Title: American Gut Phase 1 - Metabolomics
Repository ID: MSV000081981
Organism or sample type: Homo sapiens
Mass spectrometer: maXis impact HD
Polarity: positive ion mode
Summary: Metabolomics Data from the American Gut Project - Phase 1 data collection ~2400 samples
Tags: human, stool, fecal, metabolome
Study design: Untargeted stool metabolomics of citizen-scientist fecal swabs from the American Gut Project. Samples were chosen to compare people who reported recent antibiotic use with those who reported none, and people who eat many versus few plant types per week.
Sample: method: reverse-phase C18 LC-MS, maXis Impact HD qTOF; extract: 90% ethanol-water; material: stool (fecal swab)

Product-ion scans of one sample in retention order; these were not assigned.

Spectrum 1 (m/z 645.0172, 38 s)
 Product m/z    Rel. Int.
     223.085           60
     256.858           38
     294.095          100
     338.967           55
     375.973           38
     381.921           55
     410.978           71
     432.938           74
     437.187           67
     442.227           69
     444.989           50
     462.939           52
     477.875           48
     501.979           52
     505.034           48
     543.336           55
     545.009           57
     553.008           52
     564.160           45
     566.957           60
     568.173           64
     568.958           90
     571.942           48
     595.306           55
     603.005           57
     611.036           62
     645.013           43

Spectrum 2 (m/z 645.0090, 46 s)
 Product m/z    Rel. Int.
     198.968           50
     204.971           36
     273.873           28
     290.026           36
     327.013           38
     328.877           55
     334.860           76
     381.335           48
     403.340           43
     408.842           67
     432.002           31
     437.954           43
     442.997           50
     446.906           34
     466.365           43
     488.709           31
     495.919           28
     496.085           45
     521.626           45
     534.076           28
     535.637           33
     546.978           28
     547.944           29
     591.087           59
     643.004           34
     645.004          100

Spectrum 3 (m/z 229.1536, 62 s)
 Product m/z    Rel. Int.
     107.948           25
     114.970           25
     119.946           25
     145.927           28
     145.950           41
     154.911           30
     163.939           25
     165.105           32
     171.038           41
     177.957           35
     181.940           37
     184.932           23
     186.953          100
     189.002           34
     202.992           34
     210.942           34
     220.015           41
     229.152          100

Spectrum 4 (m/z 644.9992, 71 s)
 Product m/z    Rel. Int.
     199.029           24
     224.019           12
     340.887           16
     387.232           14
     393.416           24
     413.822           13
     466.815           13
     473.085           20
     511.801           21
     515.011           16
     516.975           27
     520.933           19
     521.945           22
     545.009           12
     559.908           17
     565.861           17
     583.022           23
     601.757           20
     612.331           17
     645.005          100

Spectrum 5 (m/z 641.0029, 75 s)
 Product m/z    Rel. Int.
     125.987           40
     140.009           72
     185.972           64
     192.889           60
     244.096           53
     270.921           51
     299.054           43
     303.227           38
     334.004           40
     336.094           47
     338.386           51
     343.251           68
     351.746           47
     423.895           34
     432.487           70
     487.839           72
     530.746           70
     545.942           49
     577.925           62
     617.958           43
     622.024          100
     640.999           96

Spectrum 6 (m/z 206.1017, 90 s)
 Product m/z    Rel. Int.
     115.032            6
     118.064           10
     131.061            5
     132.079            9
     143.072           14
     144.079            6
     144.988            6
     145.084            7
     146.060           44
     147.065            7
     148.900            5
     159.090           14
     160.074           11
     178.101            4
     188.071          100
     189.073           11

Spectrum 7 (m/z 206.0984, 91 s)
 Product m/z    Rel. Int.
      84.962            8
     118.067           16
     125.985            6
     132.077            8
     135.006            7
     142.067            5
     143.079            7
     144.081            6
     146.058           14
     147.067           11
     155.057            5
     159.090            7
     170.061            7
     187.077            6
     188.070          100
     189.071           11

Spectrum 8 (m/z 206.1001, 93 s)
 Product m/z    Rel. Int.
      84.961           11
     115.059            5
     118.064           22
     130.066            4
     132.079            5
     140.009            4
     141.932            6
     143.066            6
     144.074           12
     146.058           28
     147.062           11
     155.065            5
     159.090           12
     182.985            5
     184.966            6
     188.069          100

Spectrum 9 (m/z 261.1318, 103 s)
 Product m/z    Rel. Int.
      85.879            4
     121.025            3
     130.048            7
     132.099           14
     142.043            5
     162.999            2
     176.986            3
     186.979            3
     198.110            4
     200.867            3
     212.933            2
     237.910            3
     239.053            3
     244.109            2
     261.129          100

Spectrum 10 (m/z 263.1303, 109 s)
 Product m/z    Rel. Int.
      86.092            4
     132.960            6
     136.968            4
     186.146            4
     208.985            5
     212.832            9
     219.077            5
     231.900            6
     243.994            4
     261.129          100

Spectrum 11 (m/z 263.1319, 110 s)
 Product m/z    Rel. Int.
     181.959            6
     241.931            5
     253.008            4
     261.100            7
     261.131          100

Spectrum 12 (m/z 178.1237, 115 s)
 Product m/z    Rel. Int.
      91.055           12
     118.919            5
     119.049           16
     131.000           13
     132.002            5
     138.098            8
     150.012            8
     154.940            5
     158.966            6
     178.124          100

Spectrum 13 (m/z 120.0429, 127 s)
 Product m/z    Rel. Int.
      92.051           15
     113.962            5
     118.082            6
     120.043          100

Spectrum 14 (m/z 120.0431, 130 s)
 Product m/z    Rel. Int.
      92.047           17
      96.994            3
     102.088            1
     120.043          100

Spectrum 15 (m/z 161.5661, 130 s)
 Product m/z    Rel. Int.
     100.987            6
     117.035           32
     122.043            8
     124.976            7
     126.043           73
     139.050          100
     139.980            9
     145.098            8
     146.018           13
     148.054           11
     149.008           12
     150.052           15

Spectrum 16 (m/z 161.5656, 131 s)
 Product m/z    Rel. Int.
      91.024           26
      98.972           18
     116.947           15
     122.039           16
     124.997           23
     126.043           74
     139.047           56
     139.977           17
     143.004           14
     145.016           45
     148.055          100
     149.951           12

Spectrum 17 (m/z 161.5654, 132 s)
 Product m/z    Rel. Int.
     100.987           63
     104.030           39
     117.037           25
     118.998           18
     126.040           66
     127.037           27
     130.034           28
     130.938           23
     132.995           23
     139.051          100
     139.976           16
     140.053           25
     142.993           13
     145.015           34
     148.058           37

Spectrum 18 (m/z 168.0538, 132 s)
 Product m/z    Rel. Int.
      84.960           19
      86.972            3
     114.969            4
     120.029            2
     124.087            3
     126.041           13
     126.978            3
     126.994            4
     139.051           27
     139.106            4
     142.955            3
     143.994            6
     144.961            3
     146.040            4
     155.032            5
     160.990            3
     162.010            3
     168.053          100

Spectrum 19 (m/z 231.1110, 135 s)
 Product m/z    Rel. Int.
     102.060            9
     130.062            8
     136.936            4
     143.061            4
     144.076           13
     145.071            4
     154.063            9
     157.084           14
     158.094          100
     159.097            6
     168.081           10
     169.084            4
     181.945            5
     188.070           23
     189.890            6
     209.007            6
     214.086           47
     215.092            7
     231.114           44

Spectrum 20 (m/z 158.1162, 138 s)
 Product m/z    Rel. Int.
      83.053            2
      90.946            2
      97.062            2
      97.097            7
     102.020            5
     106.992            2
     116.971            4
     125.001           12
     128.952            2
     134.061            4
     135.041            2
     135.945            3
     140.105            5
     146.065            3
     146.958            2
     149.992            4
     158.116          100

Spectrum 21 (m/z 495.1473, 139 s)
 Product m/z    Rel. Int.
     107.082            6
     150.055            9
     219.097            5
     220.055            5
     230.115            7
     287.153            6
     298.144            6
     355.195            5
     365.152            5
     367.975            8
     375.201           14
     376.211            7
     392.163            8
     393.807            5
     415.196            6
     423.114            7
     432.148            7
     433.064           14
     435.060           10
     441.998            7
     443.024            7
     464.726            8
     475.700            7
     476.083            7
     492.500            8
     493.171           12
     493.221           11
     495.146          100

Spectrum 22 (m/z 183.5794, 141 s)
 Product m/z    Rel. Int.
      74.951           13
      86.093           11
      97.967           41
      99.968           17
     113.032            8
     113.963           42
     115.977           12
     125.963           10
     126.042           17
     131.973           33
     135.032           16
     136.930            9
     139.049           46
     141.956           15
     144.988            9
     145.019           24
     148.055           37
     155.970           12
     159.030           10
     159.971           33
     160.981           13
     161.063          100
     163.026           69
     164.032           15

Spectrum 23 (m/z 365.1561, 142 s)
 Product m/z    Rel. Int.
     305.157            9
     363.162          100
     365.158           27

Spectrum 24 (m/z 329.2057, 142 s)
 Product m/z    Rel. Int.
      89.058           90
     133.084          100
     134.087            9
     177.110           39
     178.115            5
     221.138            8
     239.150           10
     283.175            5
     327.201           86

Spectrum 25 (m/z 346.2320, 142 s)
 Product m/z    Rel. Int.
      89.058           46
     133.085           40
     134.088            5
     177.111           14
     221.137            4
     283.175            4
     327.201          100
     328.204           25
     329.205            6
     344.226            6

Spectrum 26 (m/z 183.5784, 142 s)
 Product m/z    Rel. Int.
      97.968           39
      98.974            8
     100.990           16
     113.036           12
     113.971           13
     124.983           11
     125.028           10
     126.041           11
     127.972            8
     135.041           13
     138.962            6
     139.026            9
     139.049           79
     141.959           37
     142.958           11
     144.985           12
     145.018           33
     148.055           16
     150.064           10
     153.067           16
     158.995            9
     159.969           19
     160.943            8
     160.980            9
     161.064          100
     161.946            8
     163.028           33
     166.047            7

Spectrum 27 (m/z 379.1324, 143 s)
 Product m/z    Rel. Int.
     163.022            4
     222.905            4
     233.058            5
     249.039            6
     251.075            5
     265.098            7
     277.099           12
     319.133           22
     320.140            4
     321.120            6
     335.135            5
     349.124            5
     377.014            5
     377.068            5
     377.141          100
     379.131           93

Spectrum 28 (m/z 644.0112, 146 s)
 Product m/z    Rel. Int.
     123.051            9
     146.104           10
     192.059           11
     223.135           10
     250.994            9
     269.054            8
     293.016            8
     301.990           10
     303.077            9
     305.927            8
     334.876            8
     335.059            8
     399.090            9
     421.651           12
     435.972            9
     477.741            8
     490.354           11
     497.976            9
     513.011            8
     529.316           10
     540.765            8
     543.450           10
     556.091            8
     599.017            8
     640.999           21
     641.246           10
     641.509           11
     644.013          100

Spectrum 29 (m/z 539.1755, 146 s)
 Product m/z    Rel. Int.
     133.040            5
     136.930            6
     142.937            7
     151.049            6
     153.036            6
     168.074            6
     190.050            7
     221.072            8
     223.995            8
     245.044            6
     263.094            6
     265.101            6
     300.965            6
     324.983            6
     356.791            5
     372.222            7
     389.975            7
     395.338            7
     419.225           11
     421.243            6
     424.867            6
     428.004            5
     433.117            5
     480.121            6
     505.785            7
     522.237            7
     537.096            9
     539.174          100

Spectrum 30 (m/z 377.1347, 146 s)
 Product m/z    Rel. Int.
     125.095            2
     162.973            4
     193.158            3
     210.081            3
     217.109            4
     229.066            3
     233.938            4
     249.896            6
     269.051            4
     283.123            4
     295.888            3
     302.136            4
     306.881            3
     309.960            3
     319.108            3
     319.139           20
     319.211            4
     320.103            3
     320.145            3
     322.980            3
     324.881            3
     329.130            2
     329.178            4
     347.174            8
     358.159            3
     359.435            3
     369.164            4
     377.140          100

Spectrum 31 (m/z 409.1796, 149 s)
 Product m/z    Rel. Int.
      74.908            4
      89.061            3
     136.077            3
     138.059            2
     140.069            4
     200.854            3
     219.038            3
     238.868            3
     245.097            2
     267.107            2
     269.048            2
     275.122            5
     279.063            3
     288.083            4
     346.173            3
     351.087            3
     352.775            7
     353.237            2
     360.981            3
     372.180            3
     372.972            2
     381.132            2
     383.990            3
     393.874            3
     406.203            2
     407.177           14
     407.217            4
     409.181          100

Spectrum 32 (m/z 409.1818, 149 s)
 Product m/z    Rel. Int.
     141.044            2
     187.031            2
     187.149            1
     190.903            1
     207.053            2
     233.069            2
     249.044            1
     273.234            2
     320.151            2
     324.952            2
     331.004            3
     339.219            3
     341.237            2
     345.006            1
     349.174            4
     355.223            2
     361.810            1
     363.097            2
     365.143            3
     366.984            2
     367.967            1
     386.008            1
     386.936            2
     387.971            2
     388.004            2
     407.185           18
     407.226            2
     409.182          100

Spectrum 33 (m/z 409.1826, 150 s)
 Product m/z    Rel. Int.
     349.185           11
     407.188          100
     409.183           60

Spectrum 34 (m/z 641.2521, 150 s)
 Product m/z    Rel. Int.
      89.058           20
     133.084           23
     156.012           14
     177.113            5
     271.033           10
     371.227          100
     372.231           19

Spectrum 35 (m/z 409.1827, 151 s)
 Product m/z    Rel. Int.
     349.183           12
     407.188          100
     409.186           12

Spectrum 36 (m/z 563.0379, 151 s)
 Product m/z    Rel. Int.
     156.007            4
     271.029           12
     293.012          100
     294.018           11
     295.013            6
     311.019            5
     481.262            9

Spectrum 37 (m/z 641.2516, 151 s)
 Product m/z    Rel. Int.
      89.058           26
     133.085           21
     156.011            7
     177.113           17
     271.033            9
     371.228          100
     372.233           10

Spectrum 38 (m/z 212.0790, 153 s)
 Product m/z    Rel. Int.
      90.902            6
     114.953            8
     117.039            8
     118.066           10
     130.931            5
     131.064            9
     139.130            8
     145.018            7
     148.058            7
     149.943            6
     161.067           27
     163.027           12
     164.026            6
     168.049            8
     183.080           24
     204.072           13
     207.054           11
     212.080          100

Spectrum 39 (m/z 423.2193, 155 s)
 Product m/z    Rel. Int.
     165.061            4
     220.030            5
     221.140            4
     250.031            4
     274.934            4
     276.060            4
     305.156            5
     348.132            4
     363.162           23
     364.160            4
     421.170          100
     423.219           32

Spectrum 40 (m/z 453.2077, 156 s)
 Product m/z    Rel. Int.
      96.047            1
     127.084            2
     145.131            1
     151.085            1
     165.131            1
     188.102            1
     201.074            2
     215.140            1
     251.100            1
     265.042            1
     268.053            2
     284.125            1
     294.006            1
     297.835            1
     301.112            1
     309.032            2
     351.064            1
     351.190            2
     381.090            2
     408.013            2
     424.763            1
     430.968            1
     434.053            1
     447.061            1
     450.220            1
     451.219            5
     451.251            3
     453.211          100

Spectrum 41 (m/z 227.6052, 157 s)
 Product m/z    Rel. Int.
      89.057            5
     117.037            5
     119.001            6
     121.114            6
     124.984            4
     126.045            8
     133.082            4
     139.050           36
     145.018           25
     145.915            4
     148.056            5
     152.056            6
     160.053            5
     161.021            5
     161.065           46
     163.030           33
     169.015            5
     174.070           10
     181.039           24
     182.069            4
     183.077           48
     189.042           39
     196.086           13
     205.091          100
     206.086            6
     207.049           35
     210.140            4
     215.056            4

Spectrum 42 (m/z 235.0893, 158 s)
 Product m/z    Rel. Int.
     117.092           11
     119.030           10
     126.039           12
     138.033           47
     139.049           29
     145.015           33
     147.039           38
     152.055           10
     155.048            9
     160.041           12
     160.996           17
     161.065           47
     174.072           24
     177.043           10
     178.999           23
     182.053            9
     183.074           45
     192.972            9
     195.053           15
     204.015           29
     205.016           42
     205.089           13
     207.049           19
     212.935           14
     213.074           14
     217.109           10
     233.058           15
     235.093          100

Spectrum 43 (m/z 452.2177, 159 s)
 Product m/z    Rel. Int.
     393.210           56
     394.213            9
     452.219          100

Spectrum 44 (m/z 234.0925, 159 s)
 Product m/z    Rel. Int.
     111.125            7
     119.000            7
     125.025            6
     138.028            7
     139.052           29
     144.110            6
     146.042            6
     147.037           13
     158.971            8
     159.048            9
     160.038            9
     161.066           51
     162.066            8
     163.030            6
     168.055            9
     174.059            8
     177.053           16
     182.056            6
     183.077           49
     190.046            7
     191.070            6
     196.083           15
     200.059           14
     203.086           10
     205.090           46
     209.988            8
     225.859            6
     234.094          100

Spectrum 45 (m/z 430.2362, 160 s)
 Product m/z    Rel. Int.
      89.058           54
     103.038           53
     119.074            5
     131.070           20
     133.084           79
     134.089            4
     147.062            5
     148.068            4
     175.096           10
     177.111           30
     191.088            5
     221.136            6
     235.115           10
     263.140            4
     307.171            5
     327.198            8
     341.117            5
     371.227            7
     383.224            7
     415.254          100
     416.257            8
     430.231            9

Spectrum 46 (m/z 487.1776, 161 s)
 Product m/z    Rel. Int.
     117.071            8
     163.977            8
     182.058            9
     187.084            8
     198.010           11
     223.972            9
     251.057           11
     263.055            9
     288.052            8
     339.224            9
     349.172            8
     358.941           11
     360.401            9
     360.933           14
     361.102            8
     361.182           13
     364.150            9
     412.378           12
     415.129            8
     428.152            8
     429.166           36
     430.173           10
     443.802            9
     449.002           13
     453.198           12
     472.293           11
     485.153            8
     487.175          100

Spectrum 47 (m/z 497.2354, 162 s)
 Product m/z    Rel. Int.
     128.058            2
     129.057            3
     188.065            2
     194.047            2
     211.932            2
     213.122            3
     225.958            2
     228.925            2
     240.056            2
     241.078            2
     255.961            2
     262.987            2
     285.157            2
     294.972            2
     354.999            2
     383.076            2
     407.983            2
     441.033            2
     441.714            2
     444.768            2
     454.192            2
     457.113            2
     467.684            2
     476.953            2
     486.160            2
     495.231            3
     495.256            5
     497.235          100

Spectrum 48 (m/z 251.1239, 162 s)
 Product m/z    Rel. Int.
     136.064           31
     145.023           51
     145.095           18
     148.955           18
     149.012           15
     151.022           36
     161.064           47
     162.073           29
     174.071           29
     175.033           16
     181.023           33
     189.045           25
     190.054           31
     193.064           16
     195.088           24
     203.972           19
     207.054           47
     212.017           19
     212.083           39
     219.082           20
     232.113           27
     233.049           35
     233.076           18
     236.940           25
     238.037           16
     249.114          100

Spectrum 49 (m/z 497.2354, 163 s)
 Product m/z    Rel. Int.
      97.065            1
     175.999            1
     178.999            1
     185.091            1
     194.086            1
     211.072            1
     217.121            1
     235.121            1
     253.038            1
     259.090            1
     286.343            1
     306.975            1
     309.083            1
     315.212            1
     322.098            1
     335.015            1
     346.101            1
     354.069            1
     387.996            1
     403.171            1
     403.225            1
     408.926            1
     414.065            1
     421.840            1
     438.228            1
     476.987            1
     495.231            1
     497.235          100

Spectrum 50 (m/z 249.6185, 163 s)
 Product m/z    Rel. Int.
      81.895            5
     117.038            8
     126.041            4
     145.014           12
     160.058            5
     161.062           22
     162.061            4
     163.025            6
     181.037            9
     183.080           27
     189.041           30
     190.047           10
     205.092           51
     206.096            5
     207.051           31
     208.060            6
     227.105          100
     228.105            6
     231.050            6
     233.070           31
     236.246            6
     243.749            6
     245.961            6

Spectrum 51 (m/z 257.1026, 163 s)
 Product m/z    Rel. Int.
      89.061            8
     125.029            7
     132.958            8
     134.974            6
     138.032           40
     147.009            8
     147.035           78
     160.045           24
     160.986           14
     174.001            6
     178.999           30
     180.014            6
     181.060            8
     182.056           61
     189.014            8
     203.000            6
     204.071           18
     205.014           14
     218.099            6
     231.035            7
     235.090           11
     236.095           13
     237.028            7
     239.167            7
     240.193            6
     246.053            8
     249.039           37
     257.102          100
